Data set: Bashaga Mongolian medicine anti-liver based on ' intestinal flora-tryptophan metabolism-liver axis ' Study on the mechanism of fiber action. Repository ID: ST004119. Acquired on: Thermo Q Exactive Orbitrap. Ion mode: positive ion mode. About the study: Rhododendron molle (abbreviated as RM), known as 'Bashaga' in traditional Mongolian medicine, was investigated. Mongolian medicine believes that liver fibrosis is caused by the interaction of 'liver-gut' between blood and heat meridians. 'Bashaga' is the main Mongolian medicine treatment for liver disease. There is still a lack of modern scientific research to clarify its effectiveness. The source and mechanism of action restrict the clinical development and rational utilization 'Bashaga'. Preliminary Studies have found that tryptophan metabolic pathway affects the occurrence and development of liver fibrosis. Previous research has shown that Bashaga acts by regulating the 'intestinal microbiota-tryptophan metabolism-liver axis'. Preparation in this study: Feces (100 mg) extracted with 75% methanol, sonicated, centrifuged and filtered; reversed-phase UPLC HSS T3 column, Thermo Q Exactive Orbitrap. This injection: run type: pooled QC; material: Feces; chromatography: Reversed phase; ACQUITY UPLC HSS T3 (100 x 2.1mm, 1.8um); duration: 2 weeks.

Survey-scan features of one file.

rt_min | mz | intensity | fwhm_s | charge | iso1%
9.75 | 357.279 | 7.2e5 | 11 | - | -
9.75 | 407.334 | 7.0e5 | 22 | - | -
9.75 | 217.195 | 6.9e5 | 11 | - | -
9.75 | 193.159 | 6.1e5 | 15 | - | -
9.75 | 145.101 | 5.4e5 | 11 | - | -
9.75 | 159.117 | 5.3e5 | 9 | - | -
9.75 | 173.133 | 5.3e5 | 7 | - | -
9.75 | 221.190 | 4.8e5 | 15 | - | -
9.75 | 630.479 | 4.4e5 | 17 | - | -
9.75 | 285.221 | 4.3e5 | 9 | - | -
9.75 | 119.086 | 4.2e5 | 15 | - | -
9.75 | 519.306 | 4.1e5 | 43 | - | -
9.75 | 151.112 | 4.1e5 | 22 | - | -
9.75 | 371.241 | 3.3e5 | 26 | - | -
9.75 | 133.033 | 3.1e5 | 56 | - | -
9.75 | 499.376 | 2.8e5 | 13 | - | -
9.75 | 229.195 | 2.8e5 | 15 | - | -
9.75 | 517.352 | 2.0e5 | 32 | - | -
9.75 | 445.278 | 1.6e5 | 35 | - | -
9.78 | 631.454 | 1.6e6 | 11 | 1 | 39
9.78 | 663.481 | 1.5e6 | 11 | 1 | 36
9.78 | 495.345 | 6.1e5 | 24 | - | -
9.78 | 413.305 | 5.5e5 | 11 | - | -
9.78 | 559.398 | 4.0e5 | 15 | - | -
9.78 | 261.222 | 3.9e5 | 9 | - | -
9.78 | 397.383 | 3.3e5 | 15 | - | -
9.78 | 435.444 | 1.8e5 | 13 | - | -
9.82 | 467.327 | 2.4e6 | 6 | 1 | 39
9.82 | 423.290 | 1.2e6 | 6 | - | -
9.82 | 267.269 | 1.1e6 | 9 | - | -
9.82 | 285.279 | 7.4e5 | 11 | - | -
9.82 | 471.347 | 7.2e5 | 9 | - | -
9.82 | 200.224 | 3.3e5 | 56 | - | -
9.85 | 427.303 | 2.0e6 | 9 | - | -
9.85 | 443.298 | 1.2e6 | 9 | - | -
9.85 | 633.470 | 1.1e6 | 11 | - | -
9.85 | 385.347 | 8.5e5 | 6 | - | -
9.85 | 179.143 | 6.3e5 | 11 | - | -
9.85 | 374.303 | 5.8e5 | 11 | - | -
9.85 | 352.321 | 4.9e5 | 15 | - | -
9.89 | 291.232 | 2.2e6 | 9 | - | -
9.89 | 165.091 | 6.9e5 | 11 | - | -
9.89 | 177.128 | 4.1e5 | 9 | - | -
9.89 | 340.285 | 2.7e5 | 15 | - | -
9.89 | 483.309 | 2.3e5 | 28 | - | -
9.89 | 443.389 | 1.6e5 | 17 | - | -
9.93 | 399.272 | 1.6e6 | 11 | - | -
9.93 | 423.326 | 1.2e6 | 9 | - | -
9.96 | 443.315 | 2.2e6 | 7 | - | -
9.96 | 442.308 | 1.8e6 | 7 | - | -
9.96 | 455.350 | 1.5e6 | 9 | - | -
9.96 | 602.433 | 1.5e6 | 9 | 1 | 52
9.96 | 415.357 | 1.4e6 | 9 | - | -
9.96 | 441.300 | 1.4e6 | 9 | - | -
9.96 | 457.368 | 1.3e6 | 9 | - | -
9.96 | 425.306 | 1.1e6 | 9 | - | -
9.96 | 504.378 | 9.9e5 | 7 | - | -
9.96 | 191.107 | 9.7e5 | 9 | - | -
9.96 | 367.189 | 7.5e5 | 9 | - | -
9.96 | 384.384 | 6.4e5 | 13 | - | -
9.96 | 891.522 | 5.6e5 | 22 | - | -
9.96 | 517.291 | 4.7e5 | 41 | - | -
9.96 | 201.235 | 4.2e5 | 58 | - | -
9.96 | 151.076 | 4.1e5 | 17 | - | -
9.96 | 324.290 | 3.9e5 | 11 | - | -
9.96 | 205.123 | 3.7e5 | 17 | - | -
9.96 | 555.293 | 3.3e5 | 24 | - | -
9.96 | 510.392 | 3.2e5 | 17 | - | -
9.96 | 447.268 | 3.2e5 | 22 | - | -
9.96 | 171.138 | 2.3e5 | 11 | - | -
9.96 | 148.133 | 1.6e5 | 17 | - | -
10.00 | 314.306 | 2.1e6 | 6 | - | -
10.00 | 490.309 | 5.6e5 | 28 | 2 | 54
10.00 | 342.301 | 4.9e5 | 15 | - | -
10.00 | 411.326 | 4.7e5 | 15 | - | -
10.00 | 365.269 | 3.7e5 | 11 | - | -
10.00 | 199.170 | 3.4e5 | 13 | - | -
10.00 | 185.154 | 3.0e5 | 15 | - | -
10.00 | 693.476 | 2.6e5 | 24 | - | -
10.00 | 116.107 | 2.3e5 | 11 | - | -
10.00 | 504.306 | 2.0e5 | 30 | - | -
10.03 | 294.279 | 1.4e6 | 13 | 1 | 26
10.03 | 355.246 | 1.3e6 | 11 | - | -
10.03 | 350.290 | 1.2e6 | 11 | - | -
10.03 | 518.393 | 3.1e5 | 9 | - | -
10.03 | 172.957 | 3.0e5 | 32 | - | -
10.07 | 446.265 | 2.0e6 | 30 | 2 | 47
10.07 | 451.319 | 1.2e6 | 9 | - | -
10.07 | 441.331 | 3.6e5 | 15 | - | -
10.07 | 892.525 | 3.1e5 | 17 | - | -
10.07 | 433.331 | 2.9e5 | 34 | - | -
10.07 | 443.808 | 2.5e5 | 22 | - | -
10.07 | 288.217 | 1.4e5 | 15 | - | -
10.11 | 425.342 | 2.2e6 | 9 | - | -
10.11 | 470.336 | 1.8e6 | 11 | 1 | 35
10.11 | 443.352 | 1.3e6 | 9 | - | -
10.11 | 429.337 | 1.1e6 | 15 | 1 | 44
10.11 | 485.325 | 1.0e6 | 9 | - | -
10.11 | 407.331 | 9.8e5 | 9 | - | -
10.11 | 707.545 | 4.3e5 | 17 | - | -
10.11 | 282.911 | 4.3e5 | 39 | - | -
10.11 | 286.907 | 3.6e5 | 56 | - | -
10.11 | 157.989 | 2.5e5 | 26 | - | -
10.11 | 326.378 | 2.2e5 | 13 | - | -
10.11 | 166.983 | 2.1e5 | 32 | - | -
10.11 | 385.257 | 2.1e5 | 17 | - | -
10.11 | 514.322 | 2.0e5 | 65 | - | -
10.14 | 440.290 | 1.6e6 | 9 | - | -
10.14 | 397.347 | 7.5e5 | 21 | - | -
10.14 | 165.091 | 6.9e5 | 13 | - | -
10.14 | 453.319 | 3.1e5 | 13 | - | -
10.14 | 556.406 | 3.1e5 | 26 | - | -
10.14 | 283.263 | 2.6e5 | 26 | - | -
10.14 | 228.232 | 1.8e5 | 13 | - | -
10.18 | 100.511 | 1.6e6 | 51 | - | -
10.18 | 469.329 | 7.6e5 | 11 | - | -
10.18 | 445.368 | 3.9e5 | 15 | - | -
10.18 | 143.959 | 3.6e5 | 47 | - | -
10.18 | 109.516 | 2.9e5 | 24 | - | -
10.18 | 160.984 | 2.3e5 | 32 | - | -
10.18 | 248.150 | 2.1e5 | 11 | - | -
10.18 | 301.126 | 2.1e5 | 19 | - | -
10.21 | 112.520 | 2.0e6 | 45 | - | -
10.21 | 600.417 | 1.3e6 | 6 | - | -
10.21 | 284.911 | 1.2e6 | 52 | - | -
10.21 | 140.996 | 1.1e6 | 45 | - | -
10.21 | 415.321 | 1.1e6 | 6 | - | -
10.21 | 114.017 | 1.0e6 | 49 | - | -
10.21 | 378.335 | 8.1e5 | 8 | - | -
10.21 | 133.530 | 7.2e5 | 62 | - | -
10.21 | 381.352 | 6.7e5 | 30 | - | -
10.21 | 716.567 | 5.1e5 | 11 | - | -
10.21 | 203.971 | 4.8e5 | 34 | - | -
10.21 | 182.022 | 4.7e5 | 49 | - | -
10.21 | 188.979 | 4.6e5 | 41 | - | -
10.21 | 113.519 | 4.1e5 | 53 | - | -
10.21 | 325.937 | 3.6e5 | 26 | - | -
10.21 | 101.509 | 2.9e5 | 45 | - | -
10.21 | 470.276 | 2.9e5 | 19 | - | -
10.21 | 426.233 | 2.3e5 | 13 | - | -
10.21 | 214.253 | 2.0e5 | 17 | - | -
10.25 | 111.519 | 1.7e6 | 56 | - | -
10.25 | 158.986 | 1.6e6 | 56 | - | -
10.25 | 121.024 | 9.7e5 | 58 | - | -
10.25 | 165.991 | 7.7e5 | 32 | - | -
10.25 | 133.033 | 5.3e5 | 30 | - | -
10.25 | 100.957 | 4.5e5 | 41 | - | -
10.25 | 407.295 | 3.7e5 | 11 | - | -
10.25 | 167.986 | 3.1e5 | 58 | - | -
10.25 | 208.015 | 3.0e5 | 26 | - | -
10.25 | 112.967 | 2.6e5 | 17 | - | -
10.25 | 224.988 | 2.1e5 | 21 | - | -
10.28 | 196.017 | 2.4e6 | 56 | - | -
10.28 | 120.026 | 2.3e6 | 54 | - | -
10.28 | 152.995 | 2.0e6 | 49 | - | -
10.28 | 723.388 | 1.7e6 | 8 | 1 | 55
10.28 | 331.285 | 1.6e6 | 11 | - | -
10.28 | 427.319 | 1.5e6 | 8 | - | -
10.28 | 145.050 | 1.5e6 | 6 | - | -
10.28 | 128.951 | 1.0e6 | 56 | - | -
10.28 | 111.985 | 9.6e5 | 47 | - | -
10.28 | 549.395 | 9.4e5 | 8 | - | -
10.28 | 115.965 | 9.3e5 | 49 | - | -
10.28 | 153.994 | 9.1e5 | 54 | - | -
10.28 | 365.321 | 9.0e5 | 11 | - | -
10.28 | 175.148 | 8.1e5 | 13 | - | -
10.28 | 203.180 | 7.7e5 | 8 | - | -
10.28 | 191.107 | 7.3e5 | 11 | - | -
10.28 | 221.012 | 7.3e5 | 62 | - | -
10.28 | 145.981 | 6.2e5 | 45 | - | -
10.28 | 155.991 | 6.1e5 | 26 | - | -
10.28 | 679.538 | 5.1e5 | 32 | 1 | 55
10.28 | 235.133 | 5.1e5 | 15 | - | -
10.28 | 111.969 | 5.0e5 | 30 | - | -
10.28 | 425.305 | 4.7e5 | 11 | - | -
10.28 | 185.008 | 4.6e5 | 47 | - | -
10.28 | 167.982 | 4.6e5 | 43 | - | -
10.28 | 360.228 | 4.4e5 | 19 | - | -
10.28 | 457.331 | 4.3e5 | 30 | - | -
10.28 | 109.525 | 3.8e5 | 38 | - | -
10.28 | 603.498 | 3.7e5 | 19 | - | -
10.28 | 257.227 | 3.4e5 | 17 | - | -
10.28 | 195.009 | 3.2e5 | 64 | - | -
10.28 | 215.180 | 3.2e5 | 13 | - | -
10.28 | 554.514 | 3.1e5 | 13 | - | -
10.32 | 143.981 | 2.1e6 | 47 | - | -
10.32 | 475.286 | 2.0e6 | 19 | 2 | 49
10.32 | 200.228 | 1.4e6 | 56 | - | -
10.32 | 540.535 | 1.4e6 | 11 | - | -
10.32 | 340.321 | 1.4e6 | 8 | - | -
10.32 | 177.128 | 1.1e6 | 8 | - | -
10.32 | 112.518 | 8.1e5 | 49 | - | -
10.32 | 463.282 | 7.8e5 | 13 | - | -
10.32 | 383.331 | 7.1e5 | 17 | - | -
10.32 | 142.984 | 6.9e5 | 54 | - | -
10.32 | 140.986 | 6.2e5 | 51 | - | -
10.32 | 201.164 | 5.9e5 | 13 | - | -
10.32 | 147.117 | 4.8e5 | 15 | - | -
10.32 | 161.133 | 4.5e5 | 17 | - | -
10.32 | 166.991 | 4.2e5 | 34 | - | -
10.32 | 644.422 | 4.2e5 | 45 | - | -
10.32 | 606.389 | 4.1e5 | 8 | - | -
10.32 | 949.563 | 3.9e5 | 15 | - | -
10.32 | 109.102 | 3.7e5 | 11 | - | -
10.32 | 200.253 | 3.4e5 | 34 | - | -
10.32 | 137.988 | 3.2e5 | 19 | - | -
10.32 | 243.121 | 3.0e5 | 24 | - | -
10.32 | 134.530 | 3.0e5 | 38 | - | -
10.32 | 132.032 | 2.9e5 | 30 | - | -
10.32 | 171.993 | 2.9e5 | 51 | - | -
10.32 | 389.249 | 2.7e5 | 60 | - | -
10.32 | 140.951 | 2.6e5 | 15 | - | -
10.32 | 165.114 | 2.3e5 | 43 | - | -
10.35 | 476.290 | 2.1e6 | 9 | - | -
10.35 | 391.321 | 1.9e6 | 9 | - | -
10.35 | 165.983 | 1.8e6 | 45 | - | -
10.35 | 359.167 | 1.1e6 | 9 | - | -
10.35 | 631.455 | 1.1e6 | 30 | 1 | 39
10.35 | 429.320 | 9.4e5 | 9 | - | -
10.35 | 357.279 | 6.5e5 | 11 | - | -
10.35 | 599.465 | 5.9e5 | 13 | - | -
10.35 | 499.377 | 5.3e5 | 15 | - | -
10.35 | 545.383 | 5.2e5 | 34 | - | -
10.35 | 629.417 | 5.2e5 | 11 | - | -
10.35 | 354.932 | 4.8e5 | 21 | - | -
10.35 | 117.960 | 4.5e5 | 24 | - | -
10.35 | 630.443 | 4.1e5 | 38 | - | -
10.35 | 108.023 | 3.9e5 | 36 | - | -
10.35 | 609.413 | 3.7e5 | 21 | - | -
10.35 | 627.423 | 3.7e5 | 28 | - | -
10.35 | 519.330 | 3.6e5 | 24 | - | -
10.35 | 131.974 | 3.0e5 | 17 | - | -
10.35 | 664.488 | 2.9e5 | 19 | - | -
10.39 | 353.269 | 2.0e6 | 6 | - | -
10.39 | 223.989 | 2.0e6 | 75 | - | -
10.39 | 481.293 | 1.8e6 | 11 | - | -
10.39 | 629.475 | 1.4e6 | 26 | 1 | 34
10.39 | 439.319 | 1.1e6 | 9 | - | -
10.39 | 178.991 | 7.5e5 | 43 | - | -
10.39 | 110.519 | 7.2e5 | 30 | - | -
10.39 | 110.521 | 6.3e5 | 24 | - | -
10.39 | 485.325 | 5.1e5 | 21 | - | -
10.39 | 108.518 | 4.9e5 | 39 | - | -
10.39 | 185.989 | 3.8e5 | 51 | - | -
10.39 | 658.400 | 3.8e5 | 60 | - | -
10.39 | 589.446 | 3.5e5 | 45 | - | -
10.39 | 313.676 | 3.3e5 | 13 | - | -
10.39 | 100.012 | 3.1e5 | 21 | - | -
10.39 | 130.522 | 2.7e5 | 30 | - | -
10.39 | 345.706 | 2.3e5 | 21 | - | -
10.39 | 316.183 | 2.3e5 | 19 | - | -
10.39 | 155.988 | 1.6e5 | 26 | - | -
10.43 | 132.035 | 1.6e6 | 54 | - | -
10.43 | 457.350 | 1.4e6 | 9 | - | -
10.43 | 189.164 | 1.0e6 | 19 | - | -
10.43 | 587.426 | 9.5e5 | 11 | - | -
10.43 | 395.335 | 9.0e5 | 13 | - | -
10.43 | 369.352 | 6.9e5 | 19 | - | -
10.43 | 600.416 | 5.8e5 | 9 | - | -
10.43 | 228.008 | 4.8e5 | 51 | - | -
10.43 | 198.017 | 4.7e5 | 43 | - | -
10.43 | 183.989 | 3.4e5 | 41 | - | -
10.43 | 559.397 | 3.1e5 | 26 | - | -
10.43 | 211.011 | 2.8e5 | 36 | - | -
10.43 | 523.373 | 2.8e5 | 21 | - | -
10.43 | 427.303 | 2.1e5 | 11 | - | -
10.46 | 282.279 | 2.2e6 | 8 | - | -
10.46 | 495.345 | 1.7e6 | 9 | - | -
10.46 | 565.411 | 1.1e6 | 6 | - | -
10.46 | 471.345 | 6.8e5 | 19 | - | -
10.46 | 201.235 | 5.9e5 | 32 | - | -
10.46 | 501.357 | 4.7e5 | 17 | - | -
10.46 | 269.227 | 3.8e5 | 15 | - | -
10.46 | 195.994 | 3.7e5 | 45 | - | -
10.46 | 662.468 | 2.7e5 | 43 | - | -
10.46 | 304.300 | 2.5e5 | 15 | - | -
10.46 | 445.331 | 2.1e5 | 13 | - | -
10.50 | 543.398 | 1.7e6 | 8 | 2 | 54
10.50 | 455.315 | 1.0e6 | 13 | - | -
10.50 | 493.254 | 4.2e5 | 28 | - | -
10.50 | 331.207 | 3.4e5 | 92 | - | -
10.50 | 657.433 | 3.2e5 | 21 | - | -
10.50 | 471.300 | 2.4e5 | 45 | - | -
10.53 | 263.237 | 2.0e6 | 11 | - | -
10.53 | 338.269 | 1.3e6 | 6 | - | -
10.53 | 281.248 | 1.2e6 | 13 | - | -
10.53 | 313.274 | 9.3e5 | 11 | - | -
10.53 | 573.452 | 7.1e5 | 39 | 1 | 41
10.53 | 331.264 | 4.2e5 | 24 | - | -
10.53 | 401.342 | 4.1e5 | 28 | - | -
10.53 | 172.957 | 3.0e5 | 41 | - | -
10.57 | 138.996 | 2.3e6 | 62 | - | -
10.57 | 521.385 | 1.8e6 | 9 | 2 | 34
10.57 | 479.314 | 1.3e6 | 11 | 1 | 32
10.57 | 248.140 | 1.1e6 | 9 | - | -
10.57 | 226.627 | 1.1e6 | 6 | - | -
10.57 | 376.194 | 1.1e6 | 11 | - | -
10.57 | 188.001 | 1.0e6 | 9 | - | -
10.57 | 523.863 | 8.2e5 | 6 | - | -
10.57 | 227.627 | 7.3e5 | 9 | - | -
10.57 | 515.354 | 5.9e5 | 9 | - | -
10.57 | 625.502 | 5.8e5 | 11 | - | -
10.57 | 180.990 | 5.2e5 | 53 | - | -
10.57 | 181.988 | 4.5e5 | 36 | - | -
10.57 | 435.445 | 3.9e5 | 11 | - | -
10.57 | 445.278 | 3.6e5 | 24 | - | -
10.57 | 180.022 | 3.6e5 | 36 | - | -
10.57 | 406.329 | 3.6e5 | 26 | - | -
10.60 | 186.981 | 2.3e6 | 64 | - | -
10.60 | 633.471 | 1.5e6 | 13 | 1 | 48
10.60 | 613.444 | 1.4e6 | 30 | - | -
10.60 | 179.986 | 1.3e6 | 53 | - | -
10.60 | 293.248 | 1.3e6 | 9 | - | -
10.60 | 469.343 | 1.1e6 | 9 | - | -
10.60 | 226.012 | 1.1e6 | 75 | - | -
10.60 | 469.293 | 1.1e6 | 9 | - | -
10.60 | 502.351 | 1.0e6 | 6 | - | -
10.60 | 431.352 | 9.9e5 | 30 | 1 | 30
10.60 | 479.350 | 9.7e5 | 11 | - | -
10.60 | 513.338 | 9.2e5 | 26 | - | -
10.60 | 153.011 | 8.9e5 | 62 | - | -
10.60 | 378.194 | 8.6e5 | 6 | - | -
10.60 | 475.379 | 7.7e5 | 9 | - | -
10.60 | 629.441 | 7.7e5 | 30 | - | -
10.60 | 611.429 | 7.1e5 | 17 | - | -
10.60 | 108.518 | 6.5e5 | 21 | - | -
10.60 | 224.012 | 4.8e5 | 34 | - | -
10.60 | 600.359 | 4.8e5 | 77 | - | -
10.60 | 573.413 | 4.2e5 | 24 | - | -
10.60 | 111.067 | 3.7e5 | 34 | - | -
10.60 | 415.321 | 3.7e5 | 17 | - | -
10.60 | 852.604 | 3.4e5 | 15 | - | -
10.60 | 465.165 | 3.2e5 | 34 | - | -
10.60 | 605.477 | 3.1e5 | 11 | - | -
10.60 | 613.480 | 2.9e5 | 26 | - | -
10.60 | 649.449 | 2.8e5 | 49 | - | -
10.60 | 781.527 | 2.5e5 | 17 | - | -
10.60 | 685.501 | 2.4e5 | 26 | - | -
10.60 | 507.232 | 2.3e5 | 19 | - | -
10.60 | 639.423 | 1.8e5 | 9 | - | -
10.64 | 936.684 | 2.2e6 | 6 | - | -
10.64 | 631.491 | 1.2e6 | 15 | 1 | 46
10.64 | 643.456 | 1.0e6 | 13 | 1 | 38
10.64 | 504.307 | 9.9e5 | 21 | 2 | 65
10.64 | 130.534 | 9.8e5 | 56 | - | -
10.64 | 611.465 | 9.3e5 | 28 | - | -
10.64 | 356.316 | 8.1e5 | 11 | - | -
10.64 | 661.465 | 6.3e5 | 45 | - | -
10.64 | 963.601 | 5.6e5 | 11 | - | -
10.64 | 578.512 | 5.2e5 | 19 | - | -
10.64 | 659.449 | 5.1e5 | 34 | - | -
10.64 | 808.578 | 4.4e5 | 21 | - | -
10.64 | 419.352 | 4.1e5 | 17 | - | -
10.64 | 142.991 | 4.0e5 | 47 | - | -
10.64 | 589.483 | 3.8e5 | 15 | - | -
10.64 | 319.263 | 3.4e5 | 9 | - | -
10.64 | 662.411 | 3.0e5 | 24 | - | -
10.64 | 558.385 | 3.0e5 | 19 | - | -
10.64 | 228.233 | 2.9e5 | 28 | - | -
10.64 | 958.646 | 2.8e5 | 11 | - | -
10.64 | 625.480 | 2.7e5 | 9 | - | -
10.64 | 896.630 | 2.3e5 | 15 | - | -
10.64 | 589.408 | 2.2e5 | 19 | - | -
10.68 | 369.262 | 1.3e6 | 11 | - | -
10.68 | 433.368 | 1.1e6 | 13 | 1 | 33
10.68 | 141.959 | 1.0e6 | 49 | - | -
10.68 | 764.552 | 3.5e5 | 11 | - | -
10.68 | 110.017 | 2.8e5 | 26 | - | -
10.68 | 186.222 | 2.3e5 | 21 | - | -
10.71 | 461.363 | 2.4e6 | 6 | - | -
10.71 | 444.165 | 1.8e6 | 11 | 1 | 29
10.71 | 442.168 | 1.8e6 | 19 | - | -
10.71 | 443.352 | 1.7e6 | 11 | - | -
10.71 | 415.357 | 1.7e6 | 26 | - | -
10.71 | 556.530 | 1.5e6 | 19 | 1 | 41
10.71 | 429.373 | 1.2e6 | 11 | 1 | 27
10.71 | 122.097 | 1.1e6 | 120 | - | -
10.71 | 897.611 | 8.6e5 | 9 | - | -
10.71 | 206.021 | 4.2e5 | 49 | - | -
10.71 | 670.365 | 3.1e5 | 24 | - | -
10.71 | 720.526 | 2.8e5 | 11 | - | -
10.71 | 130.153 | 2.6e5 | 47 | - | -
10.75 | 130.967 | 4.6e5 | 49 | - | -
10.75 | 721.326 | 3.2e5 | 19 | - | -
10.75 | 360.228 | 2.5e5 | 28 | - | -
10.75 | 443.299 | 2.4e5 | 19 | - | -
10.75 | 711.382 | 2.2e5 | 30 | - | -
10.78 | 575.467 | 1.8e6 | 28 | 1 | 42
10.78 | 602.433 | 7.7e5 | 6 | - | -
10.78 | 600.415 | 6.0e5 | 11 | - | -
10.78 | 135.117 | 5.0e5 | 17 | - | -
10.78 | 483.309 | 4.1e5 | 9 | - | -
10.82 | 462.311 | 1.1e6 | 9 | - | -
10.82 | 607.492 | 5.5e5 | 17 | 1 | 47
10.82 | 425.378 | 5.0e5 | 7 | - | -
10.82 | 205.123 | 4.6e5 | 13 | - | -
10.82 | 326.378 | 3.0e5 | 41 | - | -
10.86 | 398.305 | 1.8e6 | 6 | - | -
10.86 | 421.310 | 1.4e6 | 9 | - | -
10.86 | 439.321 | 9.1e5 | 9 | - | -
